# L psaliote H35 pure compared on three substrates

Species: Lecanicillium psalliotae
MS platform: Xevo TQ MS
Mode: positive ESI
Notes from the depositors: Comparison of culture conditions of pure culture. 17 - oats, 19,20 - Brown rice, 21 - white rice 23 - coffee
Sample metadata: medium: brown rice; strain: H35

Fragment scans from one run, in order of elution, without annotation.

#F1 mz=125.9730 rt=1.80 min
79.0041, 48 / 86.0945, 25 / 93.0599, 40 / 97.0110, 65 / 99.0276, 100

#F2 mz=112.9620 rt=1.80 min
68.0545, 41 / 70.9562, 40 / 71.9977, 100 / 73.0240, 61 / 79.0312, 67 / 79.9912, 40

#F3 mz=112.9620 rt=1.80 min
86.0197, 93 / 98.0034, 55 / 98.0167, 100

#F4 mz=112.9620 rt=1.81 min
70.9946, 77 / 80.0457, 86 / 87.0105, 100 / 98.0029, 59

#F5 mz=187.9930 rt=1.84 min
54.0724, 41 / 59.9335, 65 / 72.9395, 36 / 81.9475, 72 / 107.9445, 45 / 109.0291, 42 / 126.0357, 100 / 149.0252, 50 / 169.1025, 45 / 169.1338, 59 / 179.1022, 54

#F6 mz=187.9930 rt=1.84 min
93.9396, 14 / 121.9732, 15 / 126.0375, 100 / 129.0467, 72 / 130.0790, 11 / 136.0417, 11 / 145.1005, 11 / 146.0083, 13 / 147.9994, 11 / 148.9717, 11 / 149.0218, 49 / 149.0308, 25 / 149.9705, 19 / 150.0701, 21 / 159.1153, 14 / 166.0106, 11 / 170.0940, 17 / 172.0994, 11 / 173.0032, 14 / 173.1038, 26 / 173.1560, 13 / 174.1543, 13

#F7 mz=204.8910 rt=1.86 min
72.9410, 13 / 84.9582, 23 / 97.0147, 26 / 104.0666, 20 / 136.9830, 23 / 137.9588, 20 / 138.0097, 21 / 138.9631, 62 / 140.9554, 73 / 146.0497, 15 / 146.9691, 50 / 156.9765, 28 / 161.0708, 16 / 163.1107, 14 / 163.1525, 14 / 164.0040, 14 / 164.9814, 73 / 166.9604, 100 / 168.9490, 17 / 185.0002, 14 / 186.9613, 24 / 190.9826, 18

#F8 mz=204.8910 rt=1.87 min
104.9639, 51 / 106.9984, 34 / 120.9502, 25 / 123.1138, 12 / 126.0176, 11 / 130.0222, 19 / 138.9649, 100 / 139.0788, 17 / 140.9543, 44 / 146.9674, 51 / 148.9493, 15 / 158.9561, 23 / 160.0331, 15 / 160.9922, 22 / 163.0006, 27 / 164.9796, 26 / 165.9848, 15 / 166.9610, 93 / 166.9788, 18 / 167.0312, 20 / 177.0851, 14 / 188.0995, 16

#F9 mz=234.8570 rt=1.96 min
89.0176, 8 / 134.8923, 20 / 138.9645, 25 / 150.9652, 26 / 152.9033, 8 / 164.1233, 22 / 166.9492, 13 / 166.9623, 17 / 175.9196, 10 / 176.9559, 10 / 179.1100, 8 / 192.9775, 25 / 193.9310, 14 / 194.9534, 100 / 194.9678, 28 / 195.0251, 12 / 197.0056, 25 / 197.0497, 12 / 201.0938, 8 / 206.0541, 11 / 211.0604, 9 / 217.0579, 11

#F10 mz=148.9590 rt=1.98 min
78.9949, 14 / 80.0731, 18 / 86.0188, 13 / 86.1108, 9 / 88.9826, 52 / 93.0347, 10 / 95.0821, 7 / 121.0086, 7 / 121.0278, 23 / 126.9115, 11 / 129.1017, 8 / 130.0076, 100 / 131.0112, 5

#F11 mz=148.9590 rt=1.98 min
60.9867, 11 / 65.0422, 4 / 67.9340, 2 / 79.0002, 30 / 81.0017, 2 / 86.0179, 4 / 88.9826, 27 / 93.0363, 11 / 102.0119, 6 / 106.0746, 5 / 120.0490, 3 / 121.0295, 5 / 130.0083, 100 / 131.0136, 5 / 134.0734, 4 / 134.9967, 3

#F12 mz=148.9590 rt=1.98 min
60.9890, 2 / 78.9973, 23 / 79.0819, 9 / 86.0199, 25 / 86.0889, 9 / 88.9823, 28 / 91.9733, 2 / 102.0142, 13 / 121.0274, 14 / 124.0895, 4 / 130.0093, 100 / 131.0123, 4 / 133.0349, 2 / 135.0329, 3

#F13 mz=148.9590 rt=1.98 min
60.9859, 10 / 65.0360, 4 / 68.0115, 2 / 78.9957, 17 / 79.0160, 3 / 79.0981, 3 / 86.0145, 8 / 86.0228, 6 / 88.9832, 25 / 102.0102, 9 / 105.0366, 3 / 105.0696, 2 / 106.0796, 2 / 106.9914, 3 / 109.0530, 5 / 115.9919, 3 / 121.0182, 9 / 121.0300, 13 / 122.0337, 4 / 130.0094, 100 / 131.0100, 3 / 131.0488, 7

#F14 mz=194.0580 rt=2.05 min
50.9071, 34 / 72.9383, 100 / 88.1219, 54 / 107.0488, 33 / 113.9625, 45 / 113.9710, 51 / 129.0273, 35 / 132.8865, 28 / 138.9596, 28 / 155.0343, 85 / 156.0291, 35 / 161.9914, 36 / 176.9564, 55 / 176.9995, 44 / 178.0827, 42

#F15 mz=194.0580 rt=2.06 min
72.9376, 23 / 79.0175, 28 / 107.0446, 65 / 109.9523, 44 / 110.9744, 26 / 113.9625, 71 / 124.9741, 34 / 131.9555, 28 / 132.0603, 29 / 135.0392, 83 / 135.0520, 100 / 136.0482, 35 / 137.0518, 50 / 154.9418, 36 / 154.9710, 29 / 155.9712, 33 / 156.9714, 43 / 157.0015, 23 / 173.0417, 71 / 175.0794, 25 / 177.0887, 24 / 178.1258, 38

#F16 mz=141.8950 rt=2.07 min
60.9867, 28 / 86.0099, 4 / 102.0137, 100 / 103.0178, 3 / 112.0209, 4 / 113.0273, 9 / 114.0371, 2 / 120.0268, 11 / 126.0339, 13 / 126.0429, 5

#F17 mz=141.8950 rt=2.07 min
60.9862, 25 / 82.9437, 4 / 102.0139, 100 / 102.0953, 5 / 103.0188, 3 / 113.0284, 19 / 115.0507, 7 / 120.0216, 3 / 126.0369, 20

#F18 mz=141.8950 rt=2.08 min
60.9861, 22 / 78.9981, 5 / 95.0117, 3 / 100.9579, 3 / 102.0138, 100 / 102.9519, 2 / 103.0130, 3 / 113.0309, 9 / 114.0299, 3 / 120.0239, 6 / 126.0383, 17 / 130.0100, 3

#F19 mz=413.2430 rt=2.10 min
103.9637, 30 / 150.9572, 32 / 187.0612, 30 / 203.0131, 26 / 238.8073, 24 / 284.8522, 24 / 304.7337, 28 / 327.2037, 30 / 328.2106, 35 / 330.8919, 37 / 338.9290, 37 / 340.9153, 29 / 349.0500, 42 / 353.2267, 100 / 355.2462, 39 / 356.2444, 23 / 368.2467, 28 / 369.2364, 29 / 372.2260, 26 / 396.0558, 26 / 396.2658, 41 / 397.2775, 28

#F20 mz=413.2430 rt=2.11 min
94.0576, 19 / 248.0842, 15 / 256.9800, 37 / 266.0148, 22 / 279.1929, 14 / 282.8267, 19 / 290.8475, 15 / 312.0638, 22 / 327.0238, 17 / 334.8375, 20 / 338.9371, 27 / 349.9915, 15 / 353.2223, 25 / 353.2347, 24 / 354.2354, 18 / 355.2393, 40 / 355.8580, 13 / 369.2314, 27 / 371.1163, 15 / 396.2701, 100 / 397.2488, 17 / 398.2458, 19

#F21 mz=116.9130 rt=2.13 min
54.0278, 34 / 72.0001, 76 / 77.9425, 100 / 102.0184, 42 / 102.8638, 34

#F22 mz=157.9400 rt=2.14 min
72.9883, 19 / 79.0003, 30 / 92.0527, 18 / 116.9782, 36 / 117.0118, 10 / 119.0370, 9 / 120.0223, 19 / 130.0662, 100 / 132.0634, 19 / 132.0840, 36 / 135.0294, 15 / 142.0621, 19 / 143.0653, 11 / 143.1747, 57

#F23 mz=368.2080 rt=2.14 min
111.0457, 14 / 117.0154, 11 / 149.0283, 19 / 184.1306, 19 / 210.8943, 10 / 211.0296, 14 / 221.8792, 11 / 248.0493, 11 / 260.9576, 42 / 265.0337, 14 / 266.9948, 20 / 269.0522, 10 / 281.8987, 11 / 293.0500, 14 / 303.1831, 41 / 304.1596, 12 / 308.9270, 11 / 326.9531, 10 / 327.0809, 100 / 329.1030, 44 / 333.1922, 24 / 349.1862, 12

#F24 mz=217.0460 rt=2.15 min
81.0764, 19 / 93.9044, 18 / 96.9616, 35 / 108.0701, 21 / 116.1064, 28 / 129.0103, 19 / 131.0021, 58 / 133.9290, 100 / 134.9541, 14 / 136.9697, 27 / 139.0351, 16 / 141.0148, 63 / 142.9050, 22 / 147.1209, 16 / 152.0122, 14 / 173.2113, 15 / 175.0560, 42 / 178.9582, 23 / 179.9971, 15 / 201.0424, 86 / 201.0534, 24 / 201.0660, 23

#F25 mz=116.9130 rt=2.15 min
65.0410, 23 / 77.0352, 14 / 77.0430, 19 / 90.0374, 12 / 90.0455, 37 / 91.0536, 100 / 115.0518, 21

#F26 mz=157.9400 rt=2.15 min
87.9962, 29 / 91.0588, 18 / 115.0556, 15 / 116.0331, 15 / 116.9752, 46 / 117.0301, 13 / 117.0629, 13 / 118.0103, 13 / 120.0238, 41 / 130.0725, 62 / 132.0803, 25 / 132.0881, 14 / 133.0944, 100 / 134.0527, 12 / 142.0774, 29 / 142.8946, 20 / 143.9045, 17

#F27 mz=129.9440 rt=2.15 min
77.0381, 45 / 92.9704, 100 / 105.0741, 79 / 116.0648, 30 / 128.0710, 51

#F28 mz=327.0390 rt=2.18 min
98.9858, 24 / 100.9881, 16 / 128.8713, 18 / 151.9750, 20 / 172.8612, 55 / 202.8637, 18 / 202.8961, 23 / 232.9335, 25 / 241.0203, 19 / 244.8620, 27 / 244.9721, 24 / 246.8669, 100 / 247.8694, 24 / 266.9897, 25 / 270.8217, 19 / 271.1475, 38 / 285.1298, 72 / 289.0480, 17 / 291.9608, 53 / 309.0134, 33 / 310.9306, 22 / 313.1777, 18

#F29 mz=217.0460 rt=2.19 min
93.9049, 13 / 96.9601, 25 / 101.0162, 44 / 116.1071, 26 / 128.9582, 13 / 131.0284, 19 / 133.9273, 100 / 133.9785, 18 / 135.9235, 30 / 141.0082, 38 / 142.0537, 14 / 155.0636, 13 / 156.9744, 17 / 158.0615, 18 / 169.9684, 12 / 171.9207, 15 / 175.0564, 35 / 178.0102, 29 / 179.1125, 20 / 189.1618, 25 / 199.0137, 19 / 201.0481, 64

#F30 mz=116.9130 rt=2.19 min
58.0703, 95 / 61.0101, 99 / 77.0414, 100
